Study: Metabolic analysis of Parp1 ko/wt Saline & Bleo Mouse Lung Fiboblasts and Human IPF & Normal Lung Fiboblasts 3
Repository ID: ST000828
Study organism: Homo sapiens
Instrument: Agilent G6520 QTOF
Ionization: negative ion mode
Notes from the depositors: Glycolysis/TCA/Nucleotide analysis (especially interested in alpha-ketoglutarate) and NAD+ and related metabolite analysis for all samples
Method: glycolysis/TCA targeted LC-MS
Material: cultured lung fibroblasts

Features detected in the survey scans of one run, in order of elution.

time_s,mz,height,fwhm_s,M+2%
1713,176.987,6.8e2,20,-
1713,305.017,6.3e2,12,-
1714,332.915,9.2e2,63,-
1714,994.031,5.4e2,31,-
1715,212.929,6.2e2,6,-
1715,882.021,4.8e2,42,-
1716,978.976,1.0e3,41,-
1716,314.902,6.8e2,12,-
1716,236.175,5.1e2,9,-
1716,250.976,4.7e2,10,-
1717,227.198,1.1e3,19,-
1717,336.895,9.5e2,5,-
1717,177.031,6.0e2,8,-
1717,289.907,4.7e2,14,-
1717,310.897,4.7e2,18,-
1718,248.041,1.1e3,29,-
1718,199.170,7.5e2,76,-
1718,380.992,5.0e2,14,-
1718,260.917,4.9e2,8,-
1718,982.395,4.8e2,9,-
1718,331.921,4.8e2,7,-
1719,1007.993,7.4e2,8,-
1719,268.157,4.7e2,8,-
1720,364.887,6.8e2,33,-
1720,417.069,6.5e2,8,-
1720,312.168,5.4e2,14,-
1721,336.898,8.2e2,5,-
1721,257.925,7.0e2,21,-
1721,113.020,4.9e2,17,-
1721,1043.039,4.6e2,13,-
1722,999.007,7.4e2,20,-
1722,183.006,6.2e2,28,-
1722,1046.003,5.6e2,80,-
1722,257.235,5.4e2,9,-
1722,1177.242,5.3e2,15,-
1722,709.940,5.0e2,70,-
1722,828.988,4.7e2,20,-
1722,211.064,4.7e2,22,-
1723,174.059,5.8e2,44,-
1724,174.988,9.8e2,26,-
1724,121.033,8.0e2,7,-
1724,263.052,7.5e2,15,-
1724,693.974,6.1e2,55,-
1725,336.897,1.1e3,28,-
1726,259.919,7.6e2,5,-
1726,269.245,5.4e2,11,-
1727,177.039,8.7e2,26,-
1727,195.029,5.5e2,10,-
1727,339.028,4.9e2,22,-
1727,897.022,4.9e2,22,-
1728,209.932,9.8e2,15,-
1728,212.928,6.2e2,11,-
1728,279.227,5.5e2,8,-
1728,272.882,5.1e2,10,-
1728,262.062,5.0e2,8,-
1729,121.030,9.6e2,5,-
1729,423.087,4.6e2,8,-
1730,233.922,9.8e2,19,-
1732,129.091,6.4e2,26,-
1732,249.159,5.6e2,5,-
1732,236.171,5.0e2,12,-
1733,263.054,9.6e2,34,-
1733,287.909,7.3e2,26,-
1733,211.930,4.8e2,28,-
1734,253.216,1.1e3,104,-
1734,984.010,1.0e3,10,-
1734,155.945,6.6e2,29,-
1734,116.073,5.3e2,7,-
1735,364.888,4.9e2,13,-
1736,192.069,5.1e2,11,-
1736,276.933,5.0e2,14,-
1737,255.822,5.3e2,17,-
1737,310.902,4.8e2,10,-
1739,209.934,1.1e3,41,-
1739,271.083,6.8e2,35,-
1739,259.916,6.0e2,12,-
1739,941.002,5.3e2,52,-
1740,234.921,1.0e3,29,-
1740,299.003,8.4e2,32,-
1740,796.019,6.3e2,44,-
1740,257.817,6.1e2,16,-
1740,294.183,4.8e2,8,-
1741,249.977,5.6e2,10,-
1741,270.938,5.5e2,25,-
1741,388.816,5.1e2,25,-
1741,330.981,5.1e2,8,-
1741,311.907,4.8e2,18,-
1741,897.013,4.6e2,12,-
1742,325.017,8.1e2,28,-
1742,314.907,7.5e2,21,-
1742,209.066,7.5e2,32,-
1742,470.249,4.8e2,5,-
1743,292.889,6.8e2,55,-
1743,982.404,5.0e2,15,-
1744,435.085,9.0e2,28,-
1744,249.972,5.2e2,36,-
1745,271.159,7.3e2,4,-
1745,603.958,5.9e2,36,-
1745,262.059,4.7e2,7,-
1746,305.018,9.5e2,39,-
